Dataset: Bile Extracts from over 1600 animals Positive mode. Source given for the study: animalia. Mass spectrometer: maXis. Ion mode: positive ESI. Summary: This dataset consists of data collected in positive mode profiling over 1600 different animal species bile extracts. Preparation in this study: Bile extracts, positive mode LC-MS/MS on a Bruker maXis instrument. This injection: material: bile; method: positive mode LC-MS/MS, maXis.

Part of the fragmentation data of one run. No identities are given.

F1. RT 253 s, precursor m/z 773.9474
m/z (Th) | intensity
:--- | :---
517.3025 | 3
516.2967 | 10
499.2897 | 8
498.2864 | 28
482.2784 | 4
481.2800 | 13
480.2760 | 47
464.2676 | 9
463.2690 | 29
462.2653 | 100
338.2545 | 4
337.2502 | 16

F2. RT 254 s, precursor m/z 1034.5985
m/z (Th) | intensity
:--- | :---
1032.5994 | 4
1031.5942 | 7
517.3010 | 4
516.2974 | 12
499.2902 | 11
498.2863 | 33
482.2785 | 5
481.2801 | 18
480.2766 | 54
464.2675 | 10
463.2694 | 32
462.2658 | 100
338.2545 | 4
337.2510 | 13

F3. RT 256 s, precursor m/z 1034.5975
m/z (Th) | intensity
:--- | :---
1032.5955 | 4
1031.5922 | 6
517.3002 | 4
516.2975 | 12
499.2902 | 10
498.2865 | 32
482.2768 | 5
481.2792 | 17
480.2761 | 53
464.2678 | 10
463.2686 | 33
462.2659 | 100
338.2551 | 4
337.2509 | 13

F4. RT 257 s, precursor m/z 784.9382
m/z (Th) | intensity
:--- | :---
540.2811 | 10
539.2823 | 31
538.2798 | 100
520.2712 | 22
502.2556 | 9
499.2864 | 9
498.2896 | 21
481.2758 | 15
480.2779 | 46
464.2647 | 8
463.2665 | 35
462.2664 | 97
413.2672 | 7
337.2492 | 22

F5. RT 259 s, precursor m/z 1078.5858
m/z (Th) | intensity
:--- | :---
560.2621 | 4
538.2792 | 7
516.2893 | 6
499.2921 | 5
498.2843 | 20
482.2794 | 4
481.2815 | 12
480.2761 | 46
464.2656 | 8
463.2691 | 30
462.2653 | 100
338.2522 | 5
337.2505 | 21
319.2401 | 3

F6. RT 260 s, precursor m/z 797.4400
m/z (Th) | intensity
:--- | :---
560.2422 | 7
539.2827 | 7
538.2828 | 28
520.2652 | 5
516.2899 | 6
499.2917 | 6
498.2840 | 17
481.2827 | 11
481.2487 | 7
480.2784 | 47
464.2497 | 6
463.2689 | 41
462.2664 | 100
337.2498 | 27

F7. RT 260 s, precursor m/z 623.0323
m/z (Th) | intensity
:--- | :---
623.0319 | 94
558.0162 | 33
541.0080 | 13
540.0070 | 100
477.9893 | 44
475.9942 | 23
457.9862 | 8
455.9852 | 24
415.9707 | 15
413.9761 | 17
393.9711 | 27
351.9572 | 7
331.9532 | 14
289.9420 | 9

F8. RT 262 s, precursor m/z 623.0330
m/z (Th) | intensity
:--- | :---
623.0312 | 94
558.0188 | 35
541.0051 | 13
540.0066 | 100
477.9875 | 40
475.9921 | 23
457.9828 | 8
455.9862 | 21
415.9688 | 13
413.9755 | 19
393.9707 | 26
351.9610 | 9
331.9529 | 13
289.9406 | 7

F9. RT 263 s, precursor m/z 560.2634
m/z (Th) | intensity
:--- | :---
560.2571 | 100
558.2427 | 15
557.2390 | 6
555.2300 | 6
554.2575 | 7
525.2466 | 4
524.2416 | 10
506.2392 | 5
504.2513 | 5
337.2504 | 7
319.2314 | 5
242.0019 | 8
187.1565 | 4
126.0216 | 6

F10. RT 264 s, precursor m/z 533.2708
m/z (Th) | intensity
:--- | :---
533.2705 | 64
500.2106 | 6
480.2763 | 7
463.2675 | 13
462.2644 | 41
358.2435 | 26
357.2374 | 100
337.2473 | 23
319.2427 | 8
227.1444 | 14
209.1288 | 5
199.1476 | 8
199.0235 | 17
126.0200 | 10

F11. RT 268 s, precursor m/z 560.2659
m/z (Th) | intensity
:--- | :---
560.2637 | 100
558.2402 | 5
556.2467 | 5
554.2398 | 9
524.1871 | 4
469.0969 | 4
338.2460 | 6
337.2160 | 4
215.1750 | 6
184.1638 | 5
149.1234 | 4
147.1162 | 5
147.0226 | 4
120.0822 | 5

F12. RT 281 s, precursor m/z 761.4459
m/z (Th) | intensity
:--- | :---
524.2929 | 5
523.2892 | 16
522.2850 | 58
506.2773 | 3
505.2834 | 7
504.2735 | 24
487.2669 | 7
486.2639 | 24
483.2951 | 4
482.2896 | 14
466.2874 | 10
465.2842 | 27
464.2831 | 100
339.2532 | 4

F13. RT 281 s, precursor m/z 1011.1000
m/z (Th) | intensity
:--- | :---
999.5980 | 8
524.2810 | 7
523.2876 | 20
522.2844 | 66
504.2765 | 6
501.3107 | 5
500.3043 | 18
483.2963 | 11
482.2886 | 42
480.2795 | 6
466.2812 | 11
465.2838 | 28
464.2802 | 100
462.2637 | 6

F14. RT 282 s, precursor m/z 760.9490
m/z (Th) | intensity
:--- | :---
524.2946 | 6
523.2935 | 14
522.2831 | 67
505.2789 | 12
504.2804 | 26
487.2621 | 7
486.2685 | 27
483.2762 | 5
482.2956 | 15
466.2808 | 13
465.2887 | 41
464.2834 | 100
462.2567 | 6
148.0036 | 5

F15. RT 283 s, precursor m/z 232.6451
m/z (Th) | intensity
:--- | :---
201.1625 | 12
161.1330 | 31
159.1127 | 18
147.1177 | 26
145.1031 | 12
143.0846 | 10
142.0781 | 10
135.1078 | 15
128.0117 | 10
126.0212 | 100
119.0847 | 20
108.0138 | 23
107.0857 | 14
105.0652 | 11

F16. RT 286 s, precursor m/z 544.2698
m/z (Th) | intensity
:--- | :---
544.2635 | 100
542.2440 | 6
538.2418 | 6
528.2073 | 4
527.2635 | 5
526.2488 | 13
520.2492 | 4
518.2155 | 7
508.2446 | 5
508.1027 | 3
339.2726 | 6
321.2390 | 3
184.0730 | 6
119.0883 | 3

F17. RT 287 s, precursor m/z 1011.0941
m/z (Th) | intensity
:--- | :---
1000.6078 | 9
999.6102 | 10
524.2775 | 9
523.2866 | 29
522.2885 | 100
501.3009 | 23
500.3033 | 86
498.2936 | 9
483.2907 | 12
482.2929 | 46
480.2831 | 8
466.2835 | 14
465.2825 | 24
464.2806 | 98

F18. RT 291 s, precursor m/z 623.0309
m/z (Th) | intensity
:--- | :---
623.0328 | 90
558.0201 | 33
541.0076 | 11
540.0072 | 100
477.9883 | 40
475.9949 | 21
457.9839 | 9
455.9887 | 19
415.9698 | 12
413.9793 | 15
393.9687 | 21
351.9601 | 9
331.9509 | 12
289.9428 | 8

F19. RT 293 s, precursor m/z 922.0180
m/z (Th) | intensity
:--- | :---
922.0106 | 100
789.9701 | 4
677.9490 | 2
577.2609 | 2
544.2791 | 4
522.2916 | 3
508.1320 | 2
504.2713 | 5
487.2343 | 2
486.2700 | 3
411.2417 | 2
337.2841 | 3
281.2206 | 2
261.1216 | 2

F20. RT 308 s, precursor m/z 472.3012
m/z (Th) | intensity
:--- | :---
472.3035 | 100
470.2473 | 3
455.3098 | 3
455.2772 | 3
454.2731 | 11
398.2685 | 4
397.2649 | 7
253.2045 | 3
184.0724 | 4
153.0459 | 3
150.0983 | 3
135.1130 | 3
131.0050 | 3
110.0728 | 4

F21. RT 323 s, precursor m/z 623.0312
m/z (Th) | intensity
:--- | :---
623.0314 | 87
558.0172 | 35
541.0084 | 12
540.0061 | 100
478.9931 | 6
477.9877 | 37
475.9950 | 27
455.9885 | 23
415.9733 | 16
413.9755 | 16
393.9698 | 25
351.9574 | 11
331.9509 | 12
289.9429 | 7

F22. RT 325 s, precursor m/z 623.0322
m/z (Th) | intensity
:--- | :---
623.0322 | 100
558.0164 | 37
541.0085 | 16
540.0057 | 91
477.9874 | 39
475.9956 | 27
455.9896 | 19
415.9717 | 16
413.9755 | 19
393.9692 | 21
351.9621 | 14
331.9481 | 13
289.9411 | 7
125.9925 | 7

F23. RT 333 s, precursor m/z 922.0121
m/z (Th) | intensity
:--- | :---
922.0178 | 100
517.3255 | 4
516.3264 | 3
490.3078 | 5
473.3167 | 17
302.3087 | 11
302.2697 | 4
300.2908 | 8
284.2900 | 4
283.2809 | 20
282.2792 | 88
252.2629 | 5
146.9778 | 4
104.1079 | 3

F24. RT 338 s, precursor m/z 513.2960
m/z (Th) | intensity
:--- | :---
458.2342 | 7
457.2299 | 100
311.2577 | 19
146.9825 | 17
104.1072 | 30

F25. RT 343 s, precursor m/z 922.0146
m/z (Th) | intensity
:--- | :---
922.0142 | 100
790.0237 | 3
504.3030 | 5
504.2632 | 4
473.3250 | 3
457.2161 | 4
431.2085 | 3
337.2607 | 4
302.3078 | 10
283.2870 | 4
282.2771 | 14
251.1608 | 3
184.0726 | 4
104.1077 | 7

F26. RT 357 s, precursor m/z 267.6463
m/z (Th) | intensity
:--- | :---
254.9916 | 9
244.0196 | 7
240.0957 | 8
228.9758 | 31
216.9802 | 27
198.9523 | 7
190.9622 | 13
184.0718 | 84
167.0232 | 16
149.0099 | 30
139.0348 | 9
124.9991 | 17
104.1071 | 31
98.9848 | 100

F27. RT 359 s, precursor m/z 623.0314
m/z (Th) | intensity
:--- | :---
623.0327 | 82
558.0146 | 29
541.0145 | 13
540.0082 | 100
477.9892 | 38
475.9911 | 20
457.9744 | 6
455.9835 | 20
415.9679 | 15
413.9758 | 14
393.9720 | 22
351.9599 | 10
331.9536 | 10
289.9448 | 7

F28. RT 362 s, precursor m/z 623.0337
m/z (Th) | intensity
:--- | :---
623.0336 | 100
558.0159 | 36
541.0083 | 12
540.0021 | 89
477.9898 | 39
475.9945 | 28
457.9842 | 8
455.9851 | 25
415.9707 | 15
413.9771 | 16
393.9689 | 21
351.9613 | 14
331.9591 | 13
287.9395 | 9

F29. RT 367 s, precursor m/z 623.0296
m/z (Th) | intensity
:--- | :---
623.0317 | 100
558.0150 | 43
541.0071 | 13
540.0039 | 98
477.9844 | 44
475.9962 | 29
457.9879 | 9
455.9850 | 22
415.9673 | 16
413.9718 | 19
393.9716 | 25
353.9567 | 9
331.9489 | 20
184.0768 | 11

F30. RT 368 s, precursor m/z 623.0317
m/z (Th) | intensity
:--- | :---
623.0278 | 84
558.0098 | 28
541.0136 | 11
540.0053 | 100
478.9851 | 7
477.9886 | 37
475.9910 | 21
455.9884 | 17
415.9627 | 11
413.9767 | 16
393.9684 | 20
351.9572 | 11
331.9479 | 9
290.9247 | 6

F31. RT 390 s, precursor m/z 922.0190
m/z (Th) | intensity
:--- | :---
922.0172 | 100
725.5271 | 5
548.3282 | 7
547.3469 | 9
546.3550 | 25
525.3704 | 5
524.3473 | 7
487.2836 | 9
337.2794 | 7
302.1568 | 5
301.1359 | 37
301.1028 | 8
184.0653 | 11
104.1083 | 6

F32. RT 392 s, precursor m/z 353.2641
m/z (Th) | intensity
:--- | :---
266.2760 | 5
265.2735 | 7
264.2721 | 38
185.0714 | 5
184.0723 | 100
184.0379 | 10
183.9993 | 4
175.1336 | 5
135.1197 | 5
125.0649 | 5
124.9978 | 20
104.1007 | 7

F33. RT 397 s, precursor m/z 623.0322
m/z (Th) | intensity
:--- | :---
623.0333 | 78
558.0177 | 32
541.0071 | 9
540.0041 | 100
477.9864 | 41
475.9921 | 27
455.9854 | 20
415.9753 | 14
413.9771 | 17
393.9673 | 25
351.9444 | 8
333.9486 | 7
331.9521 | 13
287.9475 | 8

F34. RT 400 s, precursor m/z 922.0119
m/z (Th) | intensity
:--- | :---
922.0213 | 100
678.4072 | 5
666.4916 | 5
644.0248 | 5
342.3261 | 4
337.2709 | 11
302.1378 | 8
301.1408 | 31
204.0927 | 7
184.0674 | 10
184.0173 | 5
135.0063 | 8
132.9820 | 5
104.1113 | 4

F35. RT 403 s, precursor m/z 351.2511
m/z (Th) | intensity
:--- | :---
334.1816 | 4
297.1213 | 4
293.1938 | 5
291.1937 | 5
265.2708 | 18
264.2689 | 39
249.0973 | 4
185.0772 | 13
184.0734 | 100
147.1169 | 5
126.0002 | 4
124.9983 | 11
121.1029 | 6

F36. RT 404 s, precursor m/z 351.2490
m/z (Th) | intensity
:--- | :---
351.2522 | 5
349.3379 | 4
309.2061 | 10
308.9599 | 4
265.2689 | 23
264.2604 | 57
208.2080 | 6
185.0807 | 7
184.0731 | 100
137.1191 | 5
124.9959 | 11
122.0944 | 4
111.0462 | 4

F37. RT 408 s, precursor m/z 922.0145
m/z (Th) | intensity
:--- | :---
922.0151 | 100
725.5101 | 5
666.4712 | 5
644.0155 | 4
542.4847 | 4
337.2730 | 7
301.1324 | 27
298.2321 | 4
241.0695 | 4
184.0707 | 13
104.1105 | 4

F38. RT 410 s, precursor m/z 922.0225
m/z (Th) | intensity
:--- | :---
922.0104 | 100
725.5423 | 6
666.5034 | 5
666.3976 | 5
546.3420 | 6
497.2551 | 6
343.2265 | 8
337.2538 | 10
302.1412 | 6
301.1354 | 21
279.1334 | 7
184.0683 | 11

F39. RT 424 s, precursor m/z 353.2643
m/z (Th) | intensity
:--- | :---
265.2654 | 11
264.2635 | 41
256.2685 | 3
241.0257 | 3
185.0745 | 9
184.0729 | 100
184.0215 | 3
124.9961 | 7
96.0639 | 3

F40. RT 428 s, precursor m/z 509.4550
m/z (Th) | intensity
:--- | :---
453.2215 | 23
237.2227 | 64
220.2100 | 33
219.2088 | 100
184.0732 | 35
163.1478 | 20
153.1322 | 21
149.1315 | 38
139.1107 | 19
135.1164 | 75
125.0932 | 16
121.0954 | 16
105.0755 | 25
95.0877 | 34

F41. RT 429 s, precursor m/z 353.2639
m/z (Th) | intensity
:--- | :---
353.2662 | 100
332.2144 | 14
331.2068 | 24
331.1735 | 9
314.2070 | 6
313.2058 | 8
295.1856 | 8
265.2708 | 14
264.2645 | 23
256.2571 | 6
185.0757 | 13
184.0731 | 55
167.0287 | 6
124.9986 | 10

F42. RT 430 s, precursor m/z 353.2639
m/z (Th) | intensity
:--- | :---
353.2650 | 100
333.2065 | 8
331.2150 | 17
313.2080 | 8
265.2657 | 9
265.2399 | 7
264.2693 | 38
264.2284 | 14
223.0422 | 10
185.0749 | 8
184.0717 | 85
184.0096 | 7
167.0268 | 11
123.0976 | 6

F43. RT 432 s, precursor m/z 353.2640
m/z (Th) | intensity
:--- | :---
353.2604 | 4
266.2791 | 3
265.2689 | 10
264.2652 | 43
251.2589 | 4
218.1106 | 4
186.1292 | 4
185.0747 | 16
184.0724 | 100
158.1055 | 3
152.1288 | 4
149.0022 | 3
124.9984 | 21
98.9803 | 5

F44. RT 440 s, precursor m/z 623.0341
m/z (Th) | intensity
:--- | :---
623.0293 | 92
558.0139 | 31
541.0154 | 9
540.0045 | 100
477.9898 | 35
475.9952 | 21
457.9780 | 6
455.9796 | 14
415.9778 | 15
413.9643 | 10
393.9669 | 22
351.9592 | 11
331.9451 | 15
289.9423 | 8

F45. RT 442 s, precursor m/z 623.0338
m/z (Th) | intensity
:--- | :---
623.0333 | 94
558.0159 | 34
541.0029 | 13
540.0052 | 100
477.9911 | 35
475.9896 | 28
457.9748 | 10
455.9909 | 20
415.9719 | 19
413.9744 | 16
393.9642 | 22
351.9593 | 12
331.9567 | 13
289.9371 | 12

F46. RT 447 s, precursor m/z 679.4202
m/z (Th) | intensity
:--- | :---
679.4216 | 100
520.3890 | 3
506.3616 | 3
402.2239 | 3
353.2384 | 3
350.2221 | 3
276.9984 | 3
219.1803 | 4
200.9512 | 6
191.0724 | 3
184.0709 | 12
181.0987 | 3
177.0003 | 3

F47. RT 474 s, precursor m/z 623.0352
m/z (Th) | intensity
:--- | :---
623.0331 | 100
558.0162 | 40
541.0132 | 12
540.0093 | 72
477.9871 | 38
477.9330 | 12
475.9921 | 18
455.9894 | 16
415.9735 | 20
413.9752 | 13
393.9694 | 17
351.9600 | 7
333.9517 | 6
331.9544 | 14

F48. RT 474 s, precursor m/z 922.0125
m/z (Th) | intensity
:--- | :---
922.0229 | 100
726.5300 | 5
725.5530 | 8
543.4965 | 5
504.2855 | 6
484.9646 | 5
337.2676 | 5
300.2979 | 5
226.9499 | 7
184.0683 | 9
153.1342 | 5

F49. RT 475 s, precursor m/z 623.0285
m/z (Th) | intensity
:--- | :---
623.0344 | 100
558.0177 | 33
540.0060 | 97
477.9924 | 48
475.9945 | 25
455.9870 | 17
415.9712 | 20
413.9758 | 28
393.9746 | 23
351.9611 | 12
331.9492 | 13
289.9464 | 10
269.9298 | 10
125.9906 | 9

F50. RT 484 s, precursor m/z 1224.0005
m/z (Th) | intensity
:--- | :---
823.6700 | 4
464.3471 | 5
442.3344 | 10
441.3325 | 31
425.3250 | 4
424.3244 | 29
423.3202 | 100

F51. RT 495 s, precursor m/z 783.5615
m/z (Th) | intensity
:--- | :---
723.4927 | 3
599.4957 | 4
501.2778 | 8
414.2628 | 7
413.2643 | 23
413.1998 | 3
394.2973 | 6
393.2931 | 15
391.3607 | 3
185.0785 | 5
184.0728 | 100
146.9819 | 15
124.9991 | 3

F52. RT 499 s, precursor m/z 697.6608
m/z (Th) | intensity
:--- | :---
639.4707 | 5
514.4675 | 4
361.3204 | 26
361.2653 | 5
360.3219 | 100
359.1779 | 4
327.2280 | 4
325.1876 | 4
296.9137 | 4
296.1124 | 4
184.0715 | 34
159.1012 | 4
158.9703 | 7
147.1095 | 4

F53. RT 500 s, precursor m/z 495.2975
m/z (Th) | intensity
:--- | :---
495.3020 | 100
382.3549 | 5
278.1396 | 5
242.8543 | 8
230.1469 | 5
225.7474 | 6
185.0752 | 6
184.8907 | 7
184.0730 | 79
184.0358 | 6
158.9610 | 10
158.9368 | 7
104.1100 | 17

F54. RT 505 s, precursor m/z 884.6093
m/z (Th) | intensity
:--- | :---
884.6033 | 100
765.5122 | 5
756.5272 | 5
694.5026 | 7
570.5133 | 5
427.1599 | 6
404.9026 | 5
336.9058 | 5
306.9936 | 5
305.9825 | 8
270.9841 | 6
226.9485 | 9
184.0725 | 5
146.9804 | 9

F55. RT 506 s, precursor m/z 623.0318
m/z (Th) | intensity
:--- | :---
623.0305 | 68
558.0151 | 29
540.0112 | 100
477.9895 | 41
475.9969 | 21
457.9777 | 8
455.9879 | 27
415.9731 | 22
413.9757 | 12
393.9703 | 22
353.9607 | 10
331.9504 | 19
289.9474 | 9
269.9351 | 9

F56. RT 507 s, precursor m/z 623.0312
m/z (Th) | intensity
:--- | :---
623.0386 | 100
558.0165 | 43
541.0199 | 13
540.0005 | 92
477.9918 | 50
475.9919 | 21
457.9936 | 16
455.9843 | 20
415.9729 | 19
413.9771 | 23
393.9734 | 24
331.9473 | 14
289.9395 | 12
287.9492 | 14

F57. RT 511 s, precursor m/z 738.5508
m/z (Th) | intensity
:--- | :---
738.5536 | 100
679.4669 | 5
461.2589 | 5
270.9708 | 5
226.9090 | 4
216.9285 | 4
206.8936 | 5
200.9518 | 7
186.0745 | 6
185.0762 | 19
184.0739 | 94
183.9980 | 4
158.9672 | 6
133.1024 | 4

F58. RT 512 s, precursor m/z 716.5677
m/z (Th) | intensity
:--- | :---
537.5068 | 8
536.4963 | 5
520.4967 | 9
519.4957 | 6
518.4886 | 16
518.4462 | 6
282.2753 | 10
266.2732 | 5
265.2643 | 23
264.2687 | 100
253.2642 | 6
252.2615 | 17
184.0731 | 88
174.9538 | 6

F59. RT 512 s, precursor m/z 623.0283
m/z (Th) | intensity
:--- | :---
623.0302 | 71
558.0187 | 38
541.0048 | 15
540.0051 | 100
477.9906 | 56
475.9849 | 32
455.9883 | 27
415.9705 | 19
413.9856 | 12
393.9681 | 27
373.9757 | 10
331.9495 | 14
274.9335 | 13
216.9236 | 12

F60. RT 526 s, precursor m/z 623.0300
m/z (Th) | intensity
:--- | :---
623.0358 | 100
558.0179 | 48
541.0113 | 22
540.0032 | 97
477.9870 | 47
475.9949 | 39
455.9927 | 23
415.9743 | 19
413.9745 | 21
393.9745 | 39
353.9588 | 14
331.9550 | 17
288.9376 | 15
216.9206 | 13

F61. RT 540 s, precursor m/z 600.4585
m/z (Th) | intensity
:--- | :---
598.5565 | 4
534.4834 | 11
534.4395 | 8
533.4695 | 31
533.4277 | 14
533.3314 | 5
532.4699 | 100
532.3417 | 4
319.2303 | 5
270.9753 | 4
226.9430 | 6
200.9511 | 20
198.1243 | 4
190.9234 | 6

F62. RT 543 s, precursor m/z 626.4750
m/z (Th) | intensity
:--- | :---
626.4702 | 4
624.0155 | 3
623.0378 | 12
560.4908 | 9
559.4863 | 28
558.4830 | 100
226.9463 | 7
218.9209 | 4
216.9238 | 4
158.9636 | 6

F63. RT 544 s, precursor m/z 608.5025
m/z (Th) | intensity
:--- | :---
608.5018 | 100
606.3951 | 2
605.4878 | 3
283.2654 | 6
272.0067 | 2
265.1987 | 2
264.2699 | 9
252.2794 | 3
226.9503 | 5
218.9225 | 4
216.9211 | 7
201.1606 | 3
200.9521 | 23
158.9701 | 4

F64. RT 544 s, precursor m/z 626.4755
m/z (Th) | intensity
:--- | :---
626.4770 | 17
624.0556 | 7
623.0209 | 13
560.4620 | 13
559.4933 | 51
558.4863 | 100
558.3841 | 8
558.3464 | 9
325.2051 | 7
226.9490 | 14
218.9202 | 15
216.9220 | 26
200.9435 | 7
158.9649 | 12

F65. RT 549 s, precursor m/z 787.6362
m/z (Th) | intensity
:--- | :---
785.2026 | 4
584.4941 | 5
423.3016 | 5
405.3147 | 13
226.9515 | 14
226.9249 | 4
218.9289 | 5
216.9151 | 9
200.9391 | 4
185.0780 | 4
184.0739 | 100
184.0069 | 7
176.0706 | 5
158.9655 | 9

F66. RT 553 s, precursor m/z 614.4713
m/z (Th) | intensity
:--- | :---
612.4406 | 3
611.5289 | 6
611.4703 | 4
548.4957 | 7
547.4802 | 26
546.4856 | 100
546.3885 | 9
270.9822 | 4
244.1576 | 4
233.1272 | 3
226.9432 | 4
218.9167 | 6
216.9158 | 12
176.0479 | 5

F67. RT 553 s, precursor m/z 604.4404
m/z (Th) | intensity
:--- | :---
602.4788 | 21
601.5040 | 14
601.4581 | 15
548.4906 | 12
547.4844 | 46
547.4437 | 22
546.4727 | 100
546.4058 | 12
322.2294 | 16
321.2354 | 91
218.9132 | 12
216.9294 | 22
216.8993 | 14
206.8904 | 16

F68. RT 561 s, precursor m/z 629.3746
m/z (Th) | intensity
:--- | :---
629.3730 | 100
626.5177 | 9
591.4390 | 7
561.5004 | 12
560.4980 | 36
494.2553 | 6
408.9368 | 5
349.2423 | 10
304.2552 | 9
247.0666 | 5
226.9456 | 13
218.9143 | 5
216.9255 | 18
158.9639 | 16

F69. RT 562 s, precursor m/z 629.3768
m/z (Th) | intensity
:--- | :---
627.5980 | 5
627.5055 | 4
627.4305 | 5
562.4857 | 6
561.4962 | 39
560.5009 | 100
560.3636 | 6
494.2942 | 4
319.2177 | 4
258.1894 | 9
226.9482 | 7
218.9020 | 6
216.9250 | 7
200.9556 | 6

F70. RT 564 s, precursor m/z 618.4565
m/z (Th) | intensity
:--- | :---
562.5014 | 9
561.4987 | 32
560.5009 | 100
560.3540 | 4
558.0206 | 7
557.9631 | 3
540.0131 | 9
413.3383 | 3
393.9611 | 4

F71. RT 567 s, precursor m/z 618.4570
m/z (Th) | intensity
:--- | :---
616.4761 | 3
615.5219 | 4
562.5052 | 11
561.5046 | 34
560.4988 | 100
560.3974 | 7
558.0085 | 6
539.9873 | 14
477.9976 | 5
476.0100 | 4
455.9796 | 5
415.9669 | 4
413.9559 | 5
393.9613 | 4

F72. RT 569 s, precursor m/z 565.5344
m/z (Th) | intensity
:--- | :---
283.2791 | 3
282.2788 | 15
265.2681 | 21
264.2657 | 100
262.2486 | 5
252.2664 | 16

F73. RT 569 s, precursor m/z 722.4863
m/z (Th) | intensity
:--- | :---
588.5168 | 11
587.5158 | 40
586.5131 | 100
586.3915 | 4

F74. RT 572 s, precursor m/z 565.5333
m/z (Th) | intensity
:--- | :---
562.5163 | 6
283.2781 | 5
282.2716 | 20
280.2569 | 5
265.2681 | 23
264.2680 | 100
264.1836 | 5
263.2647 | 6
263.2467 | 5
262.2556 | 20
252.2657 | 10
236.2455 | 4
226.9501 | 5
134.9989 | 4

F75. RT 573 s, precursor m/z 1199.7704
m/z (Th) | intensity
:--- | :---
1199.7770 | 100
1197.7649 | 4
675.3523 | 2
299.0630 | 2

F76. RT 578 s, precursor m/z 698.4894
m/z (Th) | intensity
:--- | :---
645.3647 | 16
573.3976 | 3
564.5093 | 8
563.5162 | 34
562.5167 | 100
560.4971 | 11
226.9477 | 6
158.9663 | 3

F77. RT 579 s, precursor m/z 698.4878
m/z (Th) | intensity
:--- | :---
695.5602 | 4
646.3516 | 4
645.3489 | 9
575.5110 | 5
574.4973 | 10
564.5165 | 11
563.5231 | 45
562.5126 | 100
562.3906 | 7
561.4885 | 8
560.4863 | 17
494.2679 | 7
226.9483 | 23
218.9154 | 10

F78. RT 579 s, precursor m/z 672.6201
m/z (Th) | intensity
:--- | :---
672.6260 | 100
601.5328 | 5
522.5847 | 3
327.2183 | 7
323.1807 | 4
246.9877 | 4
216.9259 | 20
208.8873 | 4
207.8982 | 3
206.8935 | 4
200.9563 | 12
162.9178 | 3
148.9272 | 3
135.0045 | 6

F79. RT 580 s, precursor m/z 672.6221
m/z (Th) | intensity
:--- | :---
672.6228 | 100
602.5356 | 5
327.2183 | 5
323.1794 | 4
313.2946 | 5
226.9263 | 6
218.9102 | 4
216.9119 | 8
208.8921 | 5
200.9542 | 9
176.0711 | 7
158.9659 | 8
147.0003 | 4
134.9937 | 5

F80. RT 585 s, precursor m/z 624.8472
m/z (Th) | intensity
:--- | :---
623.0121 | 15
622.9458 | 5
622.0287 | 100
560.4991 | 10
540.0050 | 20
477.9788 | 7
475.9955 | 10
393.9715 | 7
343.2419 | 5
331.9473 | 6
226.9490 | 37
218.9185 | 19
216.9192 | 34
158.9661 | 32

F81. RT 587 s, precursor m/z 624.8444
m/z (Th) | intensity
:--- | :---
623.0106 | 23
622.0312 | 100
621.9287 | 17
560.4991 | 9
540.0058 | 27
539.8677 | 8
477.9939 | 18
274.9378 | 6
226.9501 | 66
226.8741 | 8
218.9182 | 21
216.9225 | 52
158.9599 | 25
148.9369 | 7

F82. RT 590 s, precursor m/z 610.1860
m/z (Th) | intensity
:--- | :---
418.9936 | 22
357.0654 | 28
356.0691 | 31
355.0670 | 100
300.0581 | 16
299.0604 | 53
286.0122 | 16
285.0108 | 50
283.2625 | 17
270.9735 | 19
239.0944 | 94
221.0787 | 20
200.9523 | 55
167.0558 | 64

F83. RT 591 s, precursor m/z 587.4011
m/z (Th) | intensity
:--- | :---
587.4007 | 20
585.5197 | 6
585.4540 | 6
369.3419 | 11
226.9575 | 5
220.0683 | 13
219.0594 | 100
218.9946 | 7
216.9151 | 6
200.9520 | 9
161.1309 | 11
147.1192 | 5
109.0892 | 6
105.0726 | 4

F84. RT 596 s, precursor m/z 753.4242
m/z (Th) | intensity
:--- | :---
687.4304 | 11
686.4406 | 34
685.4318 | 100
588.5189 | 3
564.3942 | 3
552.3426 | 3
551.3047 | 4
226.9482 | 9
218.9193 | 7
216.9233 | 4
158.9652 | 4

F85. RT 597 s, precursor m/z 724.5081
m/z (Th) | intensity
:--- | :---
687.4431 | 5
686.4366 | 30
685.4360 | 100
590.5316 | 3
589.5349 | 20
588.5317 | 55

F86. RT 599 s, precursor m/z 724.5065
m/z (Th) | intensity
:--- | :---
687.4438 | 5
686.4375 | 28
685.4334 | 88
685.2559 | 3
590.5366 | 12
589.5297 | 45
588.5279 | 100

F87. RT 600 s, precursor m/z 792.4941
m/z (Th) | intensity
:--- | :---
590.5308 | 3
589.5267 | 15
588.5330 | 33
227.9564 | 3
226.9515 | 61
225.1056 | 3
158.9634 | 100

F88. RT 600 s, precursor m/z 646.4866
m/z (Th) | intensity
:--- | :---
644.5934 | 5
644.5355 | 6
590.5077 | 11
589.5372 | 35
589.4674 | 23
588.5323 | 100
588.4605 | 31
417.2997 | 7
268.9363 | 5
226.9558 | 6
226.9297 | 7
216.9194 | 6
190.1446 | 5
141.0054 | 5

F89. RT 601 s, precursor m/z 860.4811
m/z (Th) | intensity
:--- | :---
589.5223 | 5
588.5265 | 18
294.9357 | 4
227.9498 | 6
226.9499 | 100
198.1272 | 6
158.9633 | 44

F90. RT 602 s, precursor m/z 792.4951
m/z (Th) | intensity
:--- | :---
590.5248 | 5
589.4948 | 5
588.5335 | 39
588.4485 | 6
360.2873 | 4
294.9481 | 5
270.9801 | 9
260.9464 | 5
228.9522 | 4
226.9484 | 47
216.9180 | 8
204.0602 | 4
158.9641 | 100
146.9849 | 7

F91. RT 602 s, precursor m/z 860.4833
m/z (Th) | intensity
:--- | :---
589.5290 | 6
588.5298 | 14
588.4886 | 12
314.9892 | 3
297.2500 | 3
294.9359 | 10
270.9803 | 7
260.9385 | 3
226.9511 | 100
216.9188 | 10
200.9484 | 3
198.1280 | 8
162.0513 | 3
158.9646 | 49
